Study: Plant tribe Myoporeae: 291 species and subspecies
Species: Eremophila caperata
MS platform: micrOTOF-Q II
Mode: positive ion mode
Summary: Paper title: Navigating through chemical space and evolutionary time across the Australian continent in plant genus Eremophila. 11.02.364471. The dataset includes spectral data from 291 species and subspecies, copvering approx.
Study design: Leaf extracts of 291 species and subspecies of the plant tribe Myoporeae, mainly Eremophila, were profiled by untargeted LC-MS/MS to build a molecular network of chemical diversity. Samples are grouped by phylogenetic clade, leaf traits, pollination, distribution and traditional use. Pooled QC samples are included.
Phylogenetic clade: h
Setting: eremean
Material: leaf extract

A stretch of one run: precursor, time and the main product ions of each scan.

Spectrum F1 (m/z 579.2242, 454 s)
[
340.112 [2]
339.104 [13]
331.076 [3]
321.096 [4]
178.056 [14]
177.055 [100]
145.030 [5]
]

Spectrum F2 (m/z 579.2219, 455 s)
[
340.109 [3]
339.107 [13]
331.077 [11]
321.095 [6]
205.120 [3]
178.059 [10]
177.055 [100]
145.031 [3]
]

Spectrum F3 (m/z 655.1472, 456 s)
[
655.154 [4]
339.119 [3]
323.131 [2]
321.099 [2]
320.076 [2]
319.137 [2]
318.068 [13]
317.064 [100]
304.079 [3]
290.224 [2]
178.056 [4]
177.055 [19]
]

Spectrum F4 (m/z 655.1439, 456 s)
[
432.675 [3]
339.105 [5]
318.187 [3]
318.069 [19]
317.065 [100]
177.098 [3]
177.055 [22]
151.081 [2]
]

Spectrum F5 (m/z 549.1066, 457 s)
[
463.121 [3]
347.077 [4]
302.070 [32]
301.350 [3]
301.190 [4]
301.070 [100]
177.057 [14]
163.040 [3]
]

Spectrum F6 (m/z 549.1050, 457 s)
[
511.225 [2]
468.262 [2]
463.125 [3]
347.072 [4]
334.216 [2]
303.074 [5]
302.080 [18]
301.071 [100]
207.150 [2]
177.052 [6]
163.079 [2]
]

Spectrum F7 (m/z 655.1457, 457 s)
[
655.152 [3]
643.104 [2]
637.707 [3]
339.094 [4]
331.186 [3]
318.069 [21]
317.208 [3]
317.065 [100]
275.092 [3]
178.060 [5]
177.052 [26]
]

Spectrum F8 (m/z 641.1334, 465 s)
[
607.348 [5]
411.120 [7]
339.111 [11]
333.053 [5]
321.096 [14]
303.055 [15]
183.109 [5]
178.065 [8]
177.054 [100]
163.041 [5]
135.115 [5]
97.028 [9]
]

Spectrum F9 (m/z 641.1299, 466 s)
[
343.089 [5]
340.108 [4]
339.112 [14]
321.144 [7]
321.098 [7]
304.061 [4]
303.052 [17]
245.072 [4]
195.059 [4]
178.055 [12]
177.120 [5]
177.053 [100]
123.115 [5]
97.027 [8]
]

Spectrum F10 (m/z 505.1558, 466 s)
[
488.183 [4]
339.181 [4]
339.102 [16]
321.097 [10]
319.138 [5]
178.058 [9]
177.054 [100]
145.029 [4]
127.128 [5]
]

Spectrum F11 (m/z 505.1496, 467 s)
[
340.108 [2]
339.108 [16]
331.083 [3]
322.091 [2]
321.095 [11]
178.063 [8]
177.054 [100]
145.026 [2]
105.063 [2]
]

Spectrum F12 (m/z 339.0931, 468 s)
[
217.082 [5]
203.082 [5]
178.060 [11]
177.056 [100]
163.039 [7]
146.031 [5]
145.028 [30]
117.034 [10]
81.032 [4]
]

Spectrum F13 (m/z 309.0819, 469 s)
[
227.137 [8]
177.056 [21]
164.044 [15]
163.041 [100]
155.133 [6]
135.043 [15]
117.032 [8]
104.980 [6]
93.071 [9]
89.043 [8]
83.051 [12]
]

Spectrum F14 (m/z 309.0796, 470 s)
[
272.141 [3]
229.079 [3]
225.016 [3]
171.082 [4]
164.041 [16]
163.038 [100]
145.027 [13]
135.044 [9]
93.068 [3]
89.045 [3]
83.047 [6]
]

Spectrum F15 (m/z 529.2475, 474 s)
[
394.897 [5]
341.104 [4]
339.108 [15]
299.173 [4]
213.119 [4]
178.056 [34]
177.056 [100]
95.086 [9]
81.071 [5]
]

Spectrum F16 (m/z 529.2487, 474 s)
[
475.703 [3]
340.107 [4]
339.107 [12]
321.096 [6]
253.144 [3]
232.058 [2]
195.067 [3]
178.057 [16]
177.053 [100]
145.024 [3]
81.031 [3]
]

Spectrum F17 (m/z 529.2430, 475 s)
[
343.162 [2]
340.122 [3]
339.106 [17]
322.136 [2]
313.181 [3]
235.174 [3]
195.065 [2]
191.145 [2]
179.062 [3]
178.059 [19]
177.055 [100]
176.942 [2]
145.058 [2]
145.026 [3]
]

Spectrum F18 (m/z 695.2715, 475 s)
[
310.097 [8]
309.099 [35]
293.091 [10]
292.287 [8]
292.092 [19]
291.084 [100]
245.078 [8]
207.135 [18]
178.064 [8]
177.052 [74]
168.038 [8]
167.033 [61]
149.094 [8]
97.031 [30]
]

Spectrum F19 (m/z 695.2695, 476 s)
[
577.661 [5]
339.107 [7]
310.100 [10]
309.093 [40]
292.084 [16]
291.083 [100]
273.075 [6]
245.080 [7]
207.180 [6]
207.138 [22]
178.054 [6]
177.054 [94]
167.035 [79]
97.030 [35]
]

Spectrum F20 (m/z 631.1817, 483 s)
[
613.167 [12]
305.076 [6]
304.057 [20]
303.050 [100]
219.173 [5]
177.055 [6]
163.040 [6]
135.074 [5]
]

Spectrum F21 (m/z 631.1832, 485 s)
[
614.201 [4]
613.181 [6]
325.097 [5]
304.049 [14]
303.150 [4]
303.047 [100]
273.111 [5]
207.216 [4]
185.084 [4]
182.053 [5]
177.056 [6]
163.039 [11]
121.097 [5]
]

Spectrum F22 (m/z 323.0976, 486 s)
[
225.154 [2]
178.057 [19]
177.054 [100]
163.044 [5]
150.080 [3]
149.060 [5]
146.035 [7]
145.027 [51]
131.044 [3]
117.034 [13]
89.038 [4]
85.032 [2]
83.049 [10]
]

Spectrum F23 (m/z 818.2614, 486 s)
[
325.114 [4]
325.076 [3]
324.122 [13]
323.110 [100]
178.057 [4]
177.055 [35]
163.039 [3]
145.030 [3]
]

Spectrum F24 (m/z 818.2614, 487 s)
[
491.231 [2]
325.115 [5]
324.113 [21]
323.112 [100]
190.857 [2]
178.066 [3]
177.057 [27]
]

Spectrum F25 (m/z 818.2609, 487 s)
[
325.118 [3]
324.112 [17]
323.112 [100]
177.052 [28]
]

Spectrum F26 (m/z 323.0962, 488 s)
[
179.062 [3]
178.057 [14]
177.055 [100]
163.041 [4]
149.059 [3]
146.031 [7]
145.027 [50]
117.033 [9]
89.037 [3]
83.048 [3]
]

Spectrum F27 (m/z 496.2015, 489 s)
[
313.121 [4]
197.097 [6]
179.067 [5]
177.052 [5]
169.087 [7]
163.042 [4]
152.079 [11]
151.076 [100]
149.087 [5]
149.057 [10]
133.066 [29]
131.049 [8]
123.078 [19]
105.070 [13]
]

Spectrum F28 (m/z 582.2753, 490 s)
[
340.104 [8]
339.104 [22]
331.067 [7]
321.096 [9]
195.088 [6]
191.142 [26]
189.124 [8]
178.059 [12]
177.055 [100]
173.149 [7]
151.042 [12]
133.100 [17]
119.089 [7]
115.035 [6]
]

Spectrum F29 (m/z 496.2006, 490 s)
[
315.162 [3]
251.187 [3]
177.062 [4]
169.096 [5]
152.079 [8]
151.144 [4]
151.075 [100]
149.060 [11]
133.064 [21]
123.077 [17]
105.071 [17]
95.083 [6]
79.054 [3]
69.035 [3]
]

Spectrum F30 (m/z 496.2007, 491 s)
[
170.091 [2]
169.085 [7]
152.078 [9]
151.075 [100]
149.062 [6]
134.071 [2]
133.065 [30]
131.047 [5]
123.080 [12]
105.068 [11]
95.085 [3]
]

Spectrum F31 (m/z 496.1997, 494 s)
[
296.152 [2]
295.123 [2]
169.084 [5]
152.077 [8]
151.074 [100]
149.060 [9]
134.064 [4]
133.063 [26]
131.050 [5]
123.080 [14]
105.069 [14]
95.086 [3]
]

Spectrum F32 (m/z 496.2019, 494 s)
[
313.122 [2]
191.053 [2]
169.081 [6]
152.080 [15]
151.076 [100]
149.095 [2]
149.058 [10]
133.066 [24]
131.049 [3]
123.079 [18]
106.071 [3]
105.070 [9]
95.085 [3]
]

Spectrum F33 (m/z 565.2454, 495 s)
[
339.108 [8]
321.106 [3]
303.049 [21]
301.040 [4]
263.087 [3]
191.143 [3]
179.061 [3]
178.057 [16]
177.055 [100]
149.088 [4]
146.036 [4]
145.025 [8]
134.067 [4]
]

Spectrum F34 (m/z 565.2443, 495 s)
[
339.104 [9]
321.101 [3]
303.052 [10]
301.057 [2]
209.154 [2]
191.138 [2]
178.059 [14]
177.054 [100]
]

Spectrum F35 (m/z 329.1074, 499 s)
[
168.072 [6]
167.069 [100]
159.095 [6]
149.059 [40]
122.066 [7]
121.064 [85]
95.086 [5]
94.070 [6]
93.071 [31]
91.054 [6]
85.027 [8]
81.050 [6]
81.032 [6]
69.033 [6]
]

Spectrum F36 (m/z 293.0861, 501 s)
[
189.053 [3]
149.068 [3]
148.046 [16]
147.044 [100]
146.875 [2]
131.046 [12]
119.049 [15]
108.052 [2]
91.054 [4]
85.033 [4]
]

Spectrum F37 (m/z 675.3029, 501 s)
[
351.207 [4]
340.117 [8]
339.106 [36]
321.103 [5]
195.061 [12]
178.058 [15]
177.054 [100]
175.180 [3]
145.030 [6]
]

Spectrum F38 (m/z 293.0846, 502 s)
[
217.088 [2]
148.049 [10]
147.043 [100]
131.044 [4]
119.049 [12]
111.042 [3]
]

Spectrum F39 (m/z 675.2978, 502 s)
[
489.226 [3]
355.195 [3]
340.112 [4]
339.229 [4]
339.109 [25]
321.214 [4]
321.096 [5]
315.204 [2]
270.310 [3]
195.071 [3]
178.054 [14]
177.054 [100]
136.955 [3]
]

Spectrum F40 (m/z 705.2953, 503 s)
[
687.273 [5]
525.245 [4]
423.178 [4]
349.200 [11]
347.215 [5]
340.105 [6]
339.106 [37]
331.188 [21]
321.098 [5]
315.210 [4]
264.310 [5]
195.059 [5]
178.055 [14]
177.054 [100]
]

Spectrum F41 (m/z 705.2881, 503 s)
[
387.214 [3]
350.192 [4]
349.191 [6]
340.108 [4]
339.105 [25]
332.192 [4]
331.194 [16]
321.099 [3]
314.203 [3]
313.179 [6]
267.114 [3]
195.064 [3]
178.058 [12]
177.054 [100]
]

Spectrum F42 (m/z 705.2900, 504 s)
[
349.197 [5]
340.110 [6]
339.107 [35]
332.194 [3]
331.193 [13]
321.106 [4]
195.068 [4]
193.102 [2]
178.057 [7]
177.056 [100]
164.043 [2]
]

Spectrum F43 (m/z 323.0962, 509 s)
[
247.079 [3]
231.072 [4]
178.054 [16]
177.053 [100]
163.034 [6]
146.040 [4]
145.029 [20]
137.055 [5]
117.032 [8]
83.092 [4]
]

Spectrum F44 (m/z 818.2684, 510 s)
[
325.125 [4]
324.116 [20]
323.287 [3]
323.110 [100]
306.107 [8]
305.098 [33]
177.054 [12]
146.027 [3]
137.058 [3]
]

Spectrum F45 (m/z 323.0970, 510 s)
[
178.057 [11]
177.054 [100]
145.028 [25]
117.032 [4]
]

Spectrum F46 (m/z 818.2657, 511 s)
[
325.118 [5]
324.118 [19]
323.234 [2]
323.112 [100]
306.103 [5]
305.101 [32]
177.055 [6]
]

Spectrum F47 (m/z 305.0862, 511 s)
[
178.058 [14]
177.054 [100]
162.055 [5]
149.061 [7]
146.033 [7]
145.103 [5]
145.029 [59]
133.101 [4]
103.054 [5]
89.038 [4]
]

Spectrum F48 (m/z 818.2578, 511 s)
[
324.117 [16]
323.111 [100]
306.102 [7]
305.102 [35]
177.055 [5]
137.061 [2]
]

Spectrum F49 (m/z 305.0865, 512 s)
[
178.059 [10]
177.156 [3]
177.054 [100]
149.065 [4]
146.029 [6]
145.027 [68]
137.057 [5]
117.035 [9]
112.048 [3]
111.044 [5]
99.040 [5]
89.036 [7]
83.049 [3]
]

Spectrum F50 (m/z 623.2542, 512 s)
[
237.071 [29]
226.145 [4]
225.149 [10]
219.067 [20]
208.140 [12]
207.137 [80]
189.141 [5]
177.051 [10]
161.136 [13]
149.090 [17]
113.063 [5]
98.033 [7]
97.028 [100]
95.081 [6]
]

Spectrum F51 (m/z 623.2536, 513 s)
[
237.076 [34]
225.148 [6]
219.063 [22]
208.137 [10]
207.212 [6]
207.137 [100]
202.061 [5]
189.127 [9]
164.128 [6]
149.098 [15]
135.114 [12]
123.079 [5]
97.029 [99]
95.088 [5]
]

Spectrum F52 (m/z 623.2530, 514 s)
[
279.086 [5]
238.083 [5]
237.078 [33]
219.061 [19]
208.139 [9]
207.139 [59]
189.127 [6]
177.056 [5]
163.108 [6]
163.078 [4]
161.127 [6]
149.096 [5]
123.086 [8]
97.028 [100]
]

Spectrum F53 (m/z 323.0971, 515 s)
[
178.057 [11]
177.054 [100]
145.027 [25]
137.058 [2]
117.032 [3]
]

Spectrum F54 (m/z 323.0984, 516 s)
[
178.057 [11]
177.054 [100]
149.058 [3]
146.033 [2]
145.029 [23]
117.032 [3]
89.038 [2]
]

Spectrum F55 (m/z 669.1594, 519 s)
[
400.335 [4]
339.102 [6]
333.075 [4]
332.083 [17]
331.080 [100]
322.082 [6]
225.141 [4]
177.130 [4]
177.054 [42]
149.124 [4]
143.097 [5]
]

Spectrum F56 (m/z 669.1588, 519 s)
[
339.099 [7]
332.082 [23]
331.081 [100]
321.109 [4]
293.321 [3]
178.052 [4]
177.054 [34]
]

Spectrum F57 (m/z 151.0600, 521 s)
[
123.081 [100]
122.070 [9]
121.071 [12]
108.057 [78]
107.050 [57]
105.070 [7]
103.054 [9]
95.089 [5]
95.048 [5]
93.071 [12]
91.056 [7]
79.053 [29]
77.037 [24]
67.053 [16]
]

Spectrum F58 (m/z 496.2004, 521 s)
[
169.084 [7]
163.038 [2]
152.081 [10]
151.076 [100]
149.064 [6]
134.065 [7]
133.065 [44]
124.083 [3]
123.080 [23]
107.079 [2]
105.070 [17]
95.084 [2]
]

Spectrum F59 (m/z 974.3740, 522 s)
[
497.218 [8]
496.218 [35]
480.200 [13]
479.187 [43]
331.138 [23]
317.136 [21]
313.126 [26]
311.112 [6]
169.086 [11]
152.081 [6]
151.074 [100]
134.068 [7]
133.065 [88]
123.078 [5]
]

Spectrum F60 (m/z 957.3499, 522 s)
[
480.205 [3]
479.266 [3]
479.189 [5]
331.139 [12]
317.142 [7]
313.127 [24]
311.113 [3]
295.119 [4]
169.084 [11]
152.078 [12]
151.075 [100]
149.059 [2]
134.070 [6]
133.064 [79]
]

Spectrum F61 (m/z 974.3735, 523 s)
[
497.222 [7]
496.217 [31]
480.193 [14]
479.190 [49]
331.141 [22]
317.136 [18]
314.133 [4]
313.126 [26]
311.112 [5]
169.084 [13]
152.079 [8]
151.074 [100]
134.071 [6]
133.065 [69]
]

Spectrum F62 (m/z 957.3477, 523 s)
[
479.187 [6]
331.139 [13]
317.135 [9]
314.135 [3]
313.128 [22]
311.122 [5]
295.117 [2]
169.087 [11]
152.078 [9]
151.076 [100]
149.061 [3]
134.069 [10]
133.065 [91]
123.081 [3]
]

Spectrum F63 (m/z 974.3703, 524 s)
[
497.218 [7]
496.218 [35]
480.191 [10]
479.189 [52]
332.141 [6]
331.134 [25]
317.139 [17]
313.127 [23]
311.111 [5]
169.085 [11]
152.078 [9]
151.075 [100]
134.068 [6]
133.065 [76]
]

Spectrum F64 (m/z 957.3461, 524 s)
[
480.197 [3]
479.187 [8]
331.136 [10]
318.144 [2]
317.136 [11]
314.131 [3]
313.130 [19]
311.113 [6]
169.085 [14]
152.080 [13]
151.074 [100]
134.067 [8]
133.064 [72]
123.078 [3]
]

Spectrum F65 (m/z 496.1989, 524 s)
[
169.088 [6]
152.079 [9]
151.074 [100]
149.063 [5]
134.068 [3]
133.065 [36]
127.037 [3]
123.080 [18]
105.069 [15]
95.086 [2]
81.066 [2]
]

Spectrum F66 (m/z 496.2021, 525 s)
[
313.122 [2]
169.084 [7]
152.080 [7]
151.075 [100]
150.063 [2]
149.059 [5]
134.068 [3]
133.065 [36]
131.048 [2]
124.082 [3]
123.081 [18]
105.069 [19]
95.087 [3]
79.051 [3]
]

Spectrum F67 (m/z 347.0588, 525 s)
[
332.053 [100]
331.052 [80]
329.074 [16]
317.024 [24]
315.045 [14]
314.040 [44]
298.045 [19]
297.034 [24]
286.041 [18]
269.189 [18]
259.147 [13]
255.116 [13]
205.105 [15]
110.102 [21]
]

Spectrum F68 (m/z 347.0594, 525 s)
[
332.052 [100]
331.046 [49]
317.029 [26]
315.047 [18]
314.038 [51]
297.033 [20]
289.032 [23]
287.119 [14]
275.208 [11]
258.045 [11]
257.122 [15]
245.117 [11]
169.013 [13]
99.044 [14]
]

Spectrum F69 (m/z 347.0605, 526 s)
[
333.048 [17]
332.046 [95]
331.039 [72]
329.057 [15]
318.045 [13]
317.032 [31]
315.043 [28]
314.041 [100]
297.038 [43]
289.036 [33]
286.055 [14]
269.050 [21]
149.059 [13]
134.050 [13]
]

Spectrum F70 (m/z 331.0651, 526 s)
[
317.059 [8]
316.053 [100]
288.058 [17]
255.098 [8]
245.108 [9]
169.084 [10]
151.075 [49]
123.081 [31]
107.091 [9]
105.071 [13]
96.091 [9]
95.084 [33]
91.052 [18]
81.031 [9]
]

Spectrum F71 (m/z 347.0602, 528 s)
[
332.059 [96]
331.043 [100]
329.061 [32]
317.031 [23]
315.037 [46]
314.158 [29]
314.046 [95]
297.082 [24]
297.035 [51]
289.032 [36]
288.066 [18]
287.060 [15]
269.040 [21]
246.062 [15]
]

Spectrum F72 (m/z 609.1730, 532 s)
[
367.098 [4]
339.104 [18]
327.310 [4]
321.159 [4]
321.107 [9]
253.086 [5]
239.119 [4]
195.064 [4]
178.061 [11]
177.146 [4]
177.054 [100]
131.109 [4]
131.047 [14]
105.034 [7]
]

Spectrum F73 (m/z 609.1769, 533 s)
[
340.113 [3]
339.106 [11]
322.098 [3]
321.096 [6]
301.073 [2]
253.089 [7]
195.060 [3]
178.057 [8]
177.054 [100]
149.059 [3]
131.048 [12]
105.030 [2]
]

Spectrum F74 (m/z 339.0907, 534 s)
[
178.059 [19]
177.054 [100]
146.030 [5]
145.029 [30]
99.036 [5]
97.036 [6]
85.028 [8]
81.033 [6]
]

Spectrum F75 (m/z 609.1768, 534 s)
[
340.115 [2]
339.108 [13]
321.090 [6]
253.088 [4]
178.059 [12]
177.054 [100]
145.026 [3]
131.049 [12]
105.031 [2]
]

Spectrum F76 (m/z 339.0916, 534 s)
[
178.058 [8]
177.054 [100]
149.054 [5]
148.090 [6]
145.028 [28]
117.033 [11]
109.026 [13]
81.031 [11]
]

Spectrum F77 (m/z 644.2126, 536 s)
[
376.089 [2]
340.112 [3]
339.107 [26]
321.101 [2]
254.090 [3]
253.083 [12]
195.074 [3]
178.058 [11]
177.054 [100]
131.049 [3]
]

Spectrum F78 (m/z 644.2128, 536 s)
[
340.117 [5]
339.110 [33]
321.094 [4]
271.079 [2]
253.085 [9]
195.066 [3]
179.067 [2]
178.055 [14]
177.054 [100]
150.065 [3]
149.061 [2]
132.063 [2]
131.048 [9]
97.040 [2]
]

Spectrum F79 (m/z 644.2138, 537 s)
[
340.097 [4]
339.106 [21]
321.101 [3]
317.064 [2]
253.088 [6]
195.059 [2]
179.067 [2]
178.057 [11]
177.054 [100]
145.027 [2]
131.051 [6]
]

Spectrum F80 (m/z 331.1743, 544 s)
[
257.115 [75]
243.101 [22]
239.107 [89]
215.069 [36]
213.130 [53]
203.069 [57]
201.053 [36]
189.056 [46]
185.095 [29]
171.079 [57]
159.079 [100]
145.064 [82]
123.116 [27]
69.069 [27]
]

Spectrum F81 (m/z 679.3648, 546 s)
[
332.197 [32]
331.190 [100]
315.183 [7]
314.187 [13]
313.179 [67]
291.088 [4]
276.133 [12]
275.129 [85]
257.115 [16]
243.092 [4]
203.072 [13]
189.053 [6]
177.056 [7]
123.118 [9]
]

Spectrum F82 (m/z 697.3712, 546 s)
[
332.194 [22]
331.189 [100]
314.182 [7]
313.180 [31]
285.168 [4]
276.130 [4]
275.127 [25]
257.116 [12]
215.068 [4]
203.069 [13]
201.040 [3]
191.069 [3]
189.050 [6]
123.114 [3]
]

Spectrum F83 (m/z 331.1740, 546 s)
[
257.116 [100]
243.100 [34]
239.106 [72]
215.071 [49]
213.126 [65]
203.069 [64]
201.053 [39]
199.112 [27]
189.053 [35]
185.093 [25]
171.080 [50]
159.080 [95]
157.063 [29]
145.064 [71]
]

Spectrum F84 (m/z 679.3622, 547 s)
[
332.197 [21]
331.189 [100]
314.185 [11]
313.178 [50]
276.128 [14]
275.127 [86]
257.118 [10]
217.090 [4]
215.069 [4]
203.072 [13]
189.050 [5]
177.053 [6]
123.117 [5]
109.099 [4]
]

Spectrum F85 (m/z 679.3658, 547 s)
[
332.193 [18]
331.190 [100]
314.189 [9]
313.179 [51]
276.133 [16]
275.126 [82]
257.115 [10]
243.102 [4]
217.078 [3]
203.070 [9]
189.088 [3]
189.055 [5]
177.057 [2]
123.116 [4]
]

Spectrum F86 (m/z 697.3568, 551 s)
[
333.198 [7]
332.196 [27]
331.188 [100]
315.206 [5]
314.181 [9]
313.178 [41]
276.130 [11]
275.127 [31]
257.119 [13]
221.074 [5]
203.070 [18]
189.053 [9]
123.117 [5]
109.096 [5]
]

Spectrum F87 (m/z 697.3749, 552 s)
[
333.193 [6]
332.193 [21]
331.188 [100]
315.198 [5]
314.180 [12]
313.177 [39]
275.127 [25]
258.117 [6]
257.115 [13]
215.068 [4]
204.074 [4]
203.070 [21]
189.052 [4]
123.117 [4]
]

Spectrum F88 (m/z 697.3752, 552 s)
[
332.191 [22]
331.190 [100]
314.185 [5]
313.178 [38]
285.149 [4]
276.132 [7]
275.125 [24]
269.187 [5]
257.116 [13]
243.106 [5]
217.081 [4]
203.069 [12]
189.055 [8]
123.116 [7]
]

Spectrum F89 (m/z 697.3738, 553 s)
[
332.192 [21]
331.190 [100]
314.179 [9]
313.177 [40]
285.146 [5]
276.136 [4]
275.126 [29]
257.120 [14]
243.100 [4]
229.086 [6]
217.085 [4]
203.069 [18]
189.053 [7]
123.117 [4]
]

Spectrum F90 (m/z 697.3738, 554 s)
[
332.189 [22]
331.187 [100]
314.181 [8]
313.178 [35]
285.150 [5]
276.133 [4]
275.127 [33]
257.117 [9]
243.133 [4]
217.085 [5]
203.069 [22]
189.053 [7]
123.120 [4]
109.105 [4]
]

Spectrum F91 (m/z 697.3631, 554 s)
[
332.193 [21]
331.189 [100]
314.185 [7]
313.181 [40]
285.153 [4]
276.128 [7]
275.131 [25]
257.116 [12]
243.105 [6]
203.074 [17]
191.066 [4]
189.055 [8]
177.053 [6]
123.114 [5]
]
